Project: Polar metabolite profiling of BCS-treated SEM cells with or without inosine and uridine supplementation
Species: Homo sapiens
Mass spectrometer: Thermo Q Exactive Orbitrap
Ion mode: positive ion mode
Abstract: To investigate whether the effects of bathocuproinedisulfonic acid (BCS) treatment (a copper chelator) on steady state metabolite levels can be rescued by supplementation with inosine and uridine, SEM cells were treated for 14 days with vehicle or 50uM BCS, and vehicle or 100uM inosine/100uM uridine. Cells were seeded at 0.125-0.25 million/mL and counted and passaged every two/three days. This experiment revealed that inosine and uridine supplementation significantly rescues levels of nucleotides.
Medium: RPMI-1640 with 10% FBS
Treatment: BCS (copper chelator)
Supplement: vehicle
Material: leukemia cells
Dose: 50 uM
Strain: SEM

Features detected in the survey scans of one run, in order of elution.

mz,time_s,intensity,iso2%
297.097,420,2.7e5,-
213.039,420,2.1e5,-
330.048,420,1.8e5,-
270.118,420,1.8e5,-
209.154,420,1.7e5,-
214.071,420,1.6e5,-
362.108,420,1.5e5,-
347.018,420,1.5e5,-
204.070,420,1.5e5,-
178.035,420,1.5e5,-
200.165,420,1.4e5,-
247.078,420,1.4e5,-
281.067,420,1.3e5,-
282.117,420,1.2e5,-
168.011,420,1.2e5,-
506.257,420,1.0e5,-
119.034,420,1.0e5,-
719.577,420,9.4e4,-
331.044,421,6.3e5,-
232.081,421,6.0e5,-
294.082,421,5.3e5,-
359.039,421,3.7e5,-
148.097,421,2.8e5,-
216.087,421,2.4e5,-
178.159,421,2.1e5,-
201.040,421,2.0e5,-
319.023,421,1.9e5,-
797.623,421,1.8e5,-
472.110,421,1.7e5,-
454.119,421,1.7e5,-
500.105,421,1.4e5,-
298.112,421,1.4e5,-
133.032,421,1.3e5,-
200.055,421,1.2e5,-
138.079,421,1.1e5,-
315.174,421,1.1e5,-
340.348,421,1.0e5,-
294.116,421,9.3e4,-
325.092,422,3.5e5,-
248.076,422,3.0e5,-
401.214,422,2.3e5,-
172.061,422,2.0e5,-
104.034,422,2.0e5,-
206.066,422,1.9e5,-
329.086,422,1.3e5,-
188.056,422,1.2e5,-
188.128,422,9.6e4,-
118.050,422,8.6e4,-
192.087,423,3.5e5,-
563.111,423,2.8e5,-
330.103,423,1.7e5,-
207.061,423,1.6e5,-
350.326,423,1.1e5,-
170.081,423,9.5e4,-
408.113,423,9.4e4,-
251.095,425,1.8e5,-
244.082,425,1.1e5,-
814.686,425,1.1e5,-
81.045,425,1.0e5,-
252.144,426,6.9e5,-
209.003,426,1.8e5,-
548.504,426,1.4e5,-
150.113,426,1.2e5,-
230.066,426,1.2e5,-
392.118,427,1.5e5,-
154.050,427,1.3e5,-
364.123,427,1.1e5,-
155.107,427,9.3e4,-
227.103,428,2.5e5,-
366.139,428,2.5e5,-
238.092,428,1.5e5,-
160.060,428,1.2e5,-
349.090,428,1.1e5,-
216.196,428,8.1e4,-
397.074,429,5.3e5,-
357.081,429,3.2e5,-
245.113,429,1.6e5,-
200.017,429,1.1e5,-
246.061,429,9.8e4,-
87.399,429,8.7e4,-
346.124,430,1.1e5,-
390.114,432,2.3e5,-
387.089,432,1.5e5,-
314.084,433,2.7e5,-
398.077,433,9.2e4,-
570.457,433,9.1e4,-
160.024,434,1.5e5,-
215.036,434,1.3e5,-
153.091,434,9.9e4,-
317.181,434,9.2e4,-
283.175,434,9.0e4,-
231.097,435,8.6e5,-
166.071,435,8.5e5,-
249.108,435,7.7e5,-
257.077,435,6.5e5,-
203.103,435,5.3e5,-
319.076,435,3.8e5,-
382.078,435,2.7e5,-
263.087,435,2.6e5,-
191.102,435,2.3e5,-
146.081,435,2.2e5,-
205.118,435,2.0e5,-
187.108,435,1.8e5,-
277.103,435,1.7e5,-
167.082,435,1.6e5,-
304.066,435,1.5e5,-
242.066,435,1.3e5,-
170.096,435,1.1e5,-
235.092,435,9.8e4,-
316.064,435,9.7e4,-
101.071,435,8.8e4,-
375.198,436,2.4e5,-
403.085,436,1.9e5,-
335.058,436,1.4e5,-
400.305,436,1.1e5,-
373.208,436,8.6e4,-
344.108,437,6.3e5,-
273.058,437,3.0e5,-
345.042,437,2.4e5,-
230.006,437,1.8e5,-
332.146,437,1.8e5,-
233.027,437,1.6e5,-
123.040,437,1.2e5,-
750.405,437,1.2e5,-
72.081,437,1.1e5,-
327.032,437,1.1e5,-
368.316,437,9.9e4,-
111.055,437,9.5e4,-
146.980,439,6.0e5,-
303.068,439,2.2e5,-
124.039,439,1.4e5,-
282.082,439,1.0e5,-
363.053,439,8.2e4,-
219.134,440,1.5e5,-
341.028,440,1.3e5,-
310.310,440,1.2e5,-
313.033,440,1.2e5,-
419.079,440,1.1e5,-
219.097,441,6.6e5,-
405.100,441,2.2e5,-
343.044,441,1.5e5,-
415.084,441,1.1e5,-
126.055,441,1.0e5,-
396.394,441,9.3e4,-
681.482,441,8.2e4,-
205.086,442,3.9e5,-
328.113,443,1.5e5,-
838.628,443,1.2e5,-
71.072,443,1.2e5,-
344.227,443,1.1e5,-
844.435,443,8.9e4,-
132.060,444,5.5e5,-
234.077,444,3.1e5,-
150.128,444,2.6e5,-
371.315,444,1.5e5,-
384.295,444,1.4e5,-
292.072,444,1.0e5,-
157.170,444,8.8e4,-
125.000,445,6.0e5,-
265.111,445,5.9e5,-
189.196,445,2.2e5,-
83.085,445,1.6e5,-
158.096,445,1.6e5,-
237.196,445,9.6e4,-
242.175,445,8.8e4,-
175.072,447,3.0e5,-
194.118,447,2.6e5,-
132.072,447,2.0e5,-
164.143,447,1.9e5,-
102.091,447,1.7e5,-
314.146,447,1.4e5,-
468.389,447,1.1e5,-
216.196,447,1.0e5,-
444.379,448,4.7e5,-
258.224,448,4.3e5,-
402.132,448,3.3e5,-
86.096,448,2.7e5,-
90.091,448,2.6e5,-
176.092,448,2.5e5,-
448.233,448,1.1e5,-
179.064,448,9.4e4,-
294.109,449,2.9e5,-
424.089,449,1.5e5,-
258.000,450,6.7e5,-
84.044,450,3.5e5,-
132.085,450,3.0e5,-
422.338,450,1.8e5,-
275.095,450,1.7e5,-
159.113,450,1.6e5,-
283.110,450,1.5e5,-
138.091,450,1.1e5,-
131.034,450,9.7e4,-
499.216,451,3.4e5,-
329.005,451,2.4e5,-
441.131,451,2.3e5,-
136.039,451,1.4e5,-
142.086,451,1.4e5,-
340.347,451,1.3e5,-
156.102,451,1.1e5,-
292.102,452,8.0e5,-
411.121,452,7.5e5,-
290.134,452,4.3e5,-
722.508,452,2.4e5,-
71.073,452,2.4e5,-
291.051,452,1.8e5,-
166.062,452,1.5e5,-
420.319,452,1.5e5,-
150.112,452,1.3e5,-
71.939,452,1.1e5,-
259.107,454,7.6e5,-
132.059,454,7.1e5,-
405.209,454,4.3e5,-
394.134,454,4.2e5,-
98.984,454,3.5e5,-
156.077,454,3.2e5,-
336.073,454,1.5e5,-
442.128,455,8.5e5,-
132.086,455,5.7e5,-
688.112,455,4.6e5,-
430.128,455,2.9e5,-
132.049,455,2.2e5,-
123.092,455,1.9e5,-
797.622,455,1.9e5,-
171.076,455,1.2e5,-
203.055,456,8.2e5,-
142.050,456,3.1e5,-
194.085,456,3.1e5,-
79.228,456,2.4e5,-
131.086,456,2.3e5,-
123.044,456,2.3e5,-
79.007,456,1.8e5,-
154.050,456,1.7e5,-
333.569,457,8.2e5,-
361.087,457,3.8e5,-
258.087,457,3.7e5,-
286.113,457,3.6e5,-
458.123,457,3.5e5,-
219.057,457,2.8e5,-
248.040,457,2.7e5,-
343.153,457,2.3e5,-
127.039,457,2.2e5,-
258.140,457,2.2e5,-
296.131,458,9.1e5,-
293.084,458,7.8e5,-
143.034,458,7.7e5,-
284.106,458,5.2e5,-
162.040,458,4.0e5,-
124.073,458,3.6e5,-
208.082,458,3.3e5,-
98.984,458,3.3e5,-
221.065,458,3.2e5,-
347.097,458,2.9e5,-
303.069,458,2.6e5,-
656.068,458,2.4e5,-
456.134,458,2.3e5,-
125.071,458,2.2e5,-
198.149,458,2.2e5,-
130.069,458,2.1e5,-
343.005,458,2.1e5,-
201.039,458,2.1e5,-
271.044,458,2.0e5,-
445.054,458,1.7e5,-
226.092,459,5.5e5,-
204.044,459,4.6e5,-
164.092,459,4.0e5,-
308.069,459,3.3e5,-
238.092,459,2.6e5,-
114.066,459,2.5e5,-
118.050,459,2.4e5,-
169.050,459,2.3e5,-
309.129,459,2.2e5,-
304.114,459,2.0e5,-
813.682,459,2.0e5,-
151.039,459,1.9e5,-
132.107,460,8.8e5,-
283.049,460,8.6e5,-
84.044,460,7.8e5,-
312.092,460,6.3e5,-
375.091,460,5.8e5,-
215.055,460,3.7e5,-
382.134,460,3.4e5,-
155.034,460,3.4e5,-
335.091,460,3.3e5,-
185.044,460,3.2e5,-
248.076,460,3.1e5,-
298.113,460,2.8e5,-
311.108,460,2.6e5,-
132.036,460,2.6e5,-
447.051,460,2.5e5,-
551.062,460,2.5e5,-
396.113,460,2.5e5,-
265.103,460,2.3e5,-
209.044,460,2.2e5,-
176.044,460,2.2e5,-
147.065,460,2.1e5,-
234.041,460,2.0e5,-
132.117,460,2.0e5,-
210.097,460,1.8e5,-
137.023,460,1.6e5,-
707.074,462,8.7e5,-
115.039,462,7.0e5,-
144.029,462,7.0e5,-
236.076,462,6.6e5,-
660.063,462,5.9e5,-
275.075,462,5.5e5,-
181.037,462,5.4e5,-
191.055,462,5.0e5,-
358.071,462,4.1e5,-
132.081,462,3.9e5,-
79.229,462,3.8e5,-
170.117,462,3.8e5,-
136.112,462,3.6e5,-
253.092,462,3.5e5,-
505.048,462,3.5e5,-
181.050,462,3.3e5,-
416.139,462,3.2e5,-
444.134,462,3.1e5,-
79.007,462,3.1e5,-
297.057,462,2.9e5,-
532.385,462,2.5e5,-
234.080,462,2.4e5,-
157.050,462,2.2e5,-
265.066,462,2.2e5,-
245.194,462,2.1e5,-
78.785,462,1.9e5,-
79.672,462,1.9e5,-
100.039,462,1.9e5,-
150.027,462,1.8e5,-
193.159,462,1.8e5,-
315.069,462,1.7e5,-
135.044,462,1.6e5,-
79.450,462,1.4e5,-
199.060,463,8.8e5,-
503.051,463,8.4e5,-
395.047,463,8.1e5,-
173.044,463,7.1e5,-
85.028,463,5.9e5,-
721.054,463,5.3e5,-
432.143,463,5.0e5,-
194.066,463,4.9e5,-
173.056,463,4.4e5,-
268.102,463,4.3e5,-
554.055,463,4.3e5,-
227.183,463,4.1e5,-
279.071,463,4.1e5,-
605.062,463,3.8e5,-
553.059,463,3.8e5,-
218.066,463,3.7e5,-
167.045,463,3.6e5,-
131.034,463,3.0e5,-
230.046,463,2.8e5,-
79.451,463,2.8e5,-
275.087,463,2.7e5,-
339.047,463,2.4e5,-
317.048,463,2.4e5,-
324.092,463,2.3e5,-
284.097,463,1.9e5,-
103.039,463,1.9e5,-
172.141,463,1.5e5,-
243.050,464,8.3e5,-
113.023,464,6.3e5,-
415.084,464,5.4e5,-
658.066,464,5.3e5,-
552.059,464,5.3e5,-
276.195,464,5.1e5,-
336.326,464,5.1e5,-
233.066,464,4.9e5,-
344.041,464,4.7e5,-
95.013,464,4.6e5,-
190.071,464,4.0e5,-
227.055,464,3.5e5,-
233.027,464,3.4e5,-
198.097,464,3.3e5,-
609.056,464,2.9e5,-
217.071,464,2.8e5,-
550.063,464,2.8e5,-
603.065,464,2.7e5,-
358.114,464,2.6e5,-
167.034,464,2.6e5,-
452.044,464,2.6e5,-
454.119,464,2.4e5,-
310.310,464,2.4e5,-
155.045,464,2.2e5,-
101.023,464,2.0e5,-
216.087,464,1.8e5,-
123.080,464,1.8e5,-
352.123,464,1.8e5,-
162.076,464,1.8e5,-
120.070,464,1.6e5,-
111.008,465,6.9e5,-
495.062,465,6.7e5,-
389.056,465,6.4e5,-
132.072,465,5.9e5,-
197.044,465,5.5e5,-
607.059,465,4.9e5,-
97.028,465,4.8e5,-
337.093,465,4.6e5,-
662.060,465,4.4e5,-
219.047,465,4.2e5,-
294.081,465,4.0e5,-
